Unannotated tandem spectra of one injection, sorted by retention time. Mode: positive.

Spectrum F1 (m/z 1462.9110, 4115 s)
325.245:999 326.298:316 429.423:947 455.310:567 457.480:455 533.443:947 534.558:486 559.763:362 561.421:570 588.514:410 589.622:527 637.407:397 638.571:664 691.327:593 741.672:385 770.617:651 835.737:438 849.718:957 861.621:601 863.646:983 875.650:895 877.776:416 889.730:394 900.709:546 1134.963:326 1187.145:368 1290.880:437 1446.194:786

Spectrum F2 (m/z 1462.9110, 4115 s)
325.209:811 339.220:250 353.237:351 379.317:376 429.336:888 457.346:428 471.342:253 483.453:322 533.396:999 559.443:608 561.462:256 575.469:338 587.320:297 637.549:589 665.426:395 691.478:469 741.561:294 767.503:259 795.574:267 821.510:272 871.874:249 873.748:239 888.494:240 899.682:576 925.541:342 1133.773:371 1211.833:803 1445.335:477

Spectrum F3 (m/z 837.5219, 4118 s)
264.283:247 265.289:87 340.109:110 445.491:557 463.470:999 503.555:143 528.647:65 529.673:55 554.562:149 555.670:129 580.659:61 581.722:75 777.594:66 778.698:325 819.946:154 820.673:147

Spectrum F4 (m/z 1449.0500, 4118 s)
575.734:235 599.669:191 601.355:837 637.500:241 677.706:251 741.911:323 784.032:284 847.572:210 848.520:598 849.625:999 856.570:357 862.682:232 872.232:277 873.030:192 873.746:348 874.877:716 875.641:540 876.772:570 902.727:228 1165.141:237 1198.045:201 1268.201:206 1388.508:249 1391.313:212 1421.254:314 1430.115:307 1430.963:520 1431.632:601

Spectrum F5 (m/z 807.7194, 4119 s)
95.086:513 109.101:839 135.116:583 146.982:591 153.864:292 173.899:271 184.074:953 189.237:319 242.008:342 257.113:354 271.318:303 283.113:337 324.394:357 391.430:309 481.066:313 495.074:382 495.301:348 508.461:295 534.458:364 535.466:692 560.278:388 624.548:371 683.656:999

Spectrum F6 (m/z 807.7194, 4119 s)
497.438:122 509.616:290 510.604:204 521.540:160 522.576:260 523.685:103 525.610:168 533.691:187 534.587:541 535.611:999 536.559:858 537.646:240 538.683:205 547.676:126 548.631:254 549.604:519 550.589:489 551.708:180 561.681:112 562.576:200 563.667:300 564.659:281 683.828:244 748.697:341 751.775:134 772.754:110 789.864:871 790.872:548

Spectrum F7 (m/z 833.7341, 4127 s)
183.985:446 185.051:80 355.134:144 356.060:139 503.820:93 525.654:86 534.494:99 535.644:125 536.530:73 548.536:87 549.765:96 560.564:77 561.622:263 562.690:137 563.574:117 575.607:113 576.677:166 577.849:143 581.401:107 588.780:71 589.677:100 590.670:111 709.756:177 773.563:77 774.669:93 798.742:105 815.784:999 816.810:595

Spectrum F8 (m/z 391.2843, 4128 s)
71.106:112 113.109:339 148.995:824 167.055:187 261.153:164 279.173:999 373.294:49

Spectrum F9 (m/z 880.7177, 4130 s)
197.009:161 237.147:67 283.217:47 399.354:51 581.496:41 652.779:40 713.523:65 845.885:43 862.847:365 863.791:999

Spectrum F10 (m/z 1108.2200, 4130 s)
297.333:46 552.608:158 553.612:680 554.615:999 555.618:710 556.621:186

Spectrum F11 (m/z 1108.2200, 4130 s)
552.763:165 553.739:679 554.718:999 555.714:670 556.745:167

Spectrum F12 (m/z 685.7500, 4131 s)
132.139:149 133.142:65 552.609:58 553.612:372 554.615:999

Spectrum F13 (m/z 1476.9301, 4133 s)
326.183:382 469.366:314 471.441:447 551.600:345 637.552:476 743.705:460 841.115:363 849.656:595 863.890:300 873.785:435 874.568:854 875.659:999 876.670:568 881.656:288 900.018:392 901.681:614 902.645:332 903.777:557 913.651:670 941.894:388 1029.965:532 1106.387:365 1137.233:376 1196.972:429 1222.105:341 1222.811:295 1225.280:398 1458.643:416

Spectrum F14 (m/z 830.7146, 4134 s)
184.061:89 507.521:107 519.560:48 521.634:124 531.627:161 533.534:778 535.555:394 545.554:285 547.559:210 548.648:102 549.613:61 559.525:999 561.581:867 563.619:45 571.571:91 573.579:644 575.577:362 585.683:60 587.603:243 589.618:102 601.605:91 689.708:118 795.764:172 812.925:352 813.817:897

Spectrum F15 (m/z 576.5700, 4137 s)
265.250:80 558.744:102 559.620:999

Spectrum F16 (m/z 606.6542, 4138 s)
284.319:728 284.944:52 312.374:53 340.413:999 356.439:41 588.703:76 589.635:44

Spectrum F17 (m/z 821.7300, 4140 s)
520.582:149 521.524:269 522.547:331 523.543:291 524.533:171 547.540:124 548.591:501 549.577:999 550.577:767 551.548:69 552.590:70 564.664:92 565.638:164 569.530:59 574.422:76 575.613:182 576.607:330 577.592:391 578.574:326 603.592:65 604.630:147 605.630:71 606.670:58 786.869:93 803.885:151 804.822:682

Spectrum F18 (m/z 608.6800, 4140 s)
97.102:56 282.316:101 284.295:150 285.298:196 286.301:63 296.332:380 300.326:999 328.357:43 338.378:77 340.357:86 341.361:179 342.364:85 352.394:283 356.389:559 370.368:130 590.661:237

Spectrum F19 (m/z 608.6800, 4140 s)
284.346:62 285.265:85 300.315:220 301.333:48 340.363:62 341.334:95 342.416:46 352.385:58 356.440:210 370.451:157 552.430:53 576.753:63 590.724:326 591.693:999

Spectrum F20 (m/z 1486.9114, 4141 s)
531.444:282 575.527:827 603.681:396 639.517:267 788.354:442 832.855:282 862.750:330 871.996:321 872.631:386 875.595:509 877.687:315 882.668:343 899.700:355 900.601:255 927.723:359 1090.089:255 1094.267:385 1119.059:344 1138.052:409 1186.211:301 1274.871:259 1340.076:273 1384.717:585 1392.964:360 1411.579:339 1436.217:361 1452.341:311 1470.536:999

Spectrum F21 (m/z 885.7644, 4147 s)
184.074:999

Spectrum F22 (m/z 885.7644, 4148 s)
184.073:110 425.446:59 426.395:54 440.471:72 454.679:53 456.425:49 537.534:120 538.520:175 551.612:73 552.622:181 563.696:45 565.514:188 566.569:365 601.714:126 602.670:54 603.683:105 617.619:43 629.637:75 631.730:41 683.787:46 684.805:97 713.750:42 744.781:120 825.738:66 827.858:45 850.069:128 867.923:999 868.892:323

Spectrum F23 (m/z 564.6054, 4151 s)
546.789:131 547.646:999

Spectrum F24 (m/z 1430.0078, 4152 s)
568.390:277 573.455:304 613.406:299 799.688:438 801.752:384 826.820:336 827.666:486 841.536:318 843.898:257 844.945:373 851.694:893 852.679:674 853.672:722 880.720:263 1036.105:438 1055.833:295 1091.068:379 1091.943:245 1148.170:251 1153.321:308 1163.910:240 1180.498:378 1274.842:258 1316.421:279 1321.500:270 1331.689:248 1411.656:549 1412.445:999

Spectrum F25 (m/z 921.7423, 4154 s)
552.686:999 600.566:66 620.723:57 624.690:40 904.093:152 904.866:171

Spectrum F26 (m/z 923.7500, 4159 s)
552.686:581 553.679:999 554.699:320 600.711:59 601.685:49 602.671:51 641.601:63 865.797:514 905.920:191 906.917:237

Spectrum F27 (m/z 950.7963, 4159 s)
465.481:78 491.499:184 493.553:649 509.445:285 519.597:88 521.453:335 537.532:182 552.690:999 553.663:645 601.632:129 603.663:569 605.646:77 619.606:380 667.677:91 679.753:89 763.815:210 773.975:116 774.759:202 791.823:267 792.945:70 801.783:87 808.761:71 890.985:78 916.047:72 916.926:117 932.135:106 933.091:329 933.930:171

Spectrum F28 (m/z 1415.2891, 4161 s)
518.779:249 661.809:231 687.621:261 758.563:326 804.059:405 813.565:220 827.664:255 832.804:311 844.381:303 855.870:463 858.653:271 1030.071:363 1135.322:259 1136.906:286 1144.596:205 1159.595:325 1175.331:216 1188.201:275 1189.480:238 1193.127:294 1194.248:440 1215.084:579 1264.925:462 1275.187:345 1331.655:298 1356.277:758 1363.412:234 1398.434:999

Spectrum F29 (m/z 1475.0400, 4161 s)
379.370:473 458.279:337 469.365:536 483.447:360 533.448:535 547.361:369 590.636:383 637.510:741 701.928:345 731.607:641 845.745:603 854.873:553 871.275:941 872.832:754 875.482:652 881.617:462 882.600:486 899.650:431 902.665:442 938.801:437 1042.410:516 1082.995:441 1131.855:611 1152.097:408 1192.653:448 1269.383:673 1342.671:409 1457.808:999

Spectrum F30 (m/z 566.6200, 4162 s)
281.300:83 282.297:999 300.321:708 309.333:92 310.326:207 352.402:81 548.700:990 549.695:656

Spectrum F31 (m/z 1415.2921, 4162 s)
513.734:269 680.449:208 759.214:228 788.578:490 805.603:209 812.645:640 813.628:568 828.180:341 829.210:490 836.933:283 837.569:362 840.964:354 854.825:497 855.766:268 916.902:239 942.123:280 980.322:436 997.649:649 1100.987:351 1259.176:271 1272.515:400 1286.108:237 1302.532:193 1323.484:311 1328.018:344 1355.145:999 1380.301:377 1397.350:887

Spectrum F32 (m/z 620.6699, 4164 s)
284.334:999 312.344:93 602.684:180 603.719:110

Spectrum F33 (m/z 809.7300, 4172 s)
471.470:69 497.471:57 499.531:85 509.564:130 510.549:193 511.519:156 512.506:85 521.521:76 522.527:160 523.515:192 524.599:232 534.603:67 535.542:220 536.555:699 537.550:999 538.555:891 549.573:211 550.550:372 551.536:323 552.535:370 563.546:125 564.612:226 565.591:116 566.646:155 578.676:82 750.579:266 791.836:195 792.805:148

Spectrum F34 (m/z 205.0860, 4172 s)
106.898:360 121.102:911 135.117:765 149.133:999 177.091:561 190.064:510 190.077:366 203.086:340

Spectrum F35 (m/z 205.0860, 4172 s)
109.138:70 130.147:82 131.013:194 139.163:50 149.143:999 160.022:53 163.950:91 173.129:51 174.974:89 177.006:61 187.867:202

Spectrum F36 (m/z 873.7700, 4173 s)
547.591:48 548.612:109 549.606:182 550.582:137 572.582:53 573.611:161 574.625:257 575.618:174 576.621:314 577.623:273 578.618:201 600.639:92 601.635:166 602.650:239 603.649:293 604.652:375 688.735:75 838.980:126 855.444:42 856.296:167 856.898:999

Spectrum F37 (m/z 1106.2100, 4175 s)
518.342:47 552.608:512 553.612:999 554.615:518

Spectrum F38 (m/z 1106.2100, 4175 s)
518.408:42 552.728:498 553.663:999 554.661:534

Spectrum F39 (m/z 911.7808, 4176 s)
587.708:85 588.671:52 589.766:67 590.716:58 593.080:48 601.650:51 613.599:47 617.694:65 627.712:83 628.880:88 629.673:292 630.769:67 631.686:62 655.704:57 656.861:49 657.635:49 770.816:49 817.747:54 826.779:202 848.655:94 851.800:123 852.817:55 853.986:119 864.919:95 875.973:97 893.255:178 893.995:999 894.939:530

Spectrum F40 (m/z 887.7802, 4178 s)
184.084:82 513.588:58 549.604:120 563.712:58 587.624:68 588.648:141 589.574:175 590.630:162 591.464:77 601.641:91 602.700:132 603.589:62 604.634:71 605.706:125 606.568:87 615.670:75 616.682:88 618.730:81 631.729:91 639.516:59 702.767:112 827.981:188 846.086:138 851.975:111 852.996:212 869.845:853 870.926:999 871.869:59

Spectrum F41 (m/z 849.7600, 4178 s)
547.573:86 548.591:348 549.580:607 550.576:495 551.603:50 567.520:62 569.683:43 575.645:135 576.629:517 577.628:999 578.621:861 595.619:78 597.599:111 604.689:52 605.658:62 606.633:75 832.169:56 832.878:587

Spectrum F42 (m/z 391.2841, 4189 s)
71.098:115 113.063:292 148.975:819 167.032:141 261.103:141 279.132:999 373.241:53

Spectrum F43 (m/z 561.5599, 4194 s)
149.159:40 209.229:68 219.226:168 227.232:122 235.257:99 237.248:341 253.261:54 255.244:760 263.278:53 265.307:78 283.316:139 525.604:94 543.636:999 544.419:47

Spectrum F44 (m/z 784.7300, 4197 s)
184.074:999 509.457:82 510.461:275 511.464:282 523.473:64 524.477:214 525.479:245 537.488:56 538.492:207 539.495:279 553.511:52

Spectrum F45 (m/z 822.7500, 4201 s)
521.534:84 522.550:221 523.545:347 524.548:209 525.547:210 535.566:54 537.655:53 547.568:71 548.554:253 549.586:588 550.601:791 551.568:999 552.666:101 553.596:109 563.613:96 576.599:118 577.593:263 578.572:335 579.584:416 805.801:173

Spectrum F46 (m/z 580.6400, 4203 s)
296.353:120 324.380:135 352.436:112 562.765:999 563.761:583

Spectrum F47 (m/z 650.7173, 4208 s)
295.327:205 323.374:227 367.364:73 368.387:131 370.408:127 631.914:53 632.886:362 633.760:999

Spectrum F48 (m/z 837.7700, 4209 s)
499.531:276 525.581:112 527.572:125 535.556:116 536.567:431 537.582:821 538.565:611 539.565:177 549.605:147 550.594:410 551.581:543 552.585:418 562.616:141 563.607:393 564.600:749 565.596:999 566.604:796 576.606:130 577.575:287 578.613:336 579.595:185 580.608:171 591.583:234 592.624:278 778.701:177 781.775:135 819.811:222 820.851:531

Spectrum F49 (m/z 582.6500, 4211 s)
268.301:225 269.304:217 270.308:22 272.296:25 273.299:27 296.332:340 297.335:406 298.338:48 300.327:41 301.330:48 311.351:21 324.363:306 325.367:443 326.370:64 328.358:38 329.362:47 352.395:144 353.398:257 354.401:44 357.393:30 563.634:490 564.638:164 582.648:999

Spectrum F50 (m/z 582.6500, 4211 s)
563.852:999 564.894:63

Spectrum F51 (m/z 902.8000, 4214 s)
575.653:67 576.699:69 577.626:187 578.595:216 579.624:106 595.604:101 597.597:381 599.630:51 600.599:46 601.615:144 602.682:250 603.647:545 604.660:189 605.614:210 606.669:73 607.802:53 619.683:50 621.596:663 623.618:400 625.714:121 629.670:71 630.684:78 631.664:80 645.690:42 649.624:277 867.923:118 885.145:218 885.937:999

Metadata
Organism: Homo sapiens
MS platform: LTQ Orbitrap Velos
Method: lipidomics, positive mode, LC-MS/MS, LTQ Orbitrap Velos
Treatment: icMERS-CoV infection
Time: 48 h
Material: primary human airway epithelial cells
Extract: MPLEx chloroform/methanol, lipid phase
Dataset: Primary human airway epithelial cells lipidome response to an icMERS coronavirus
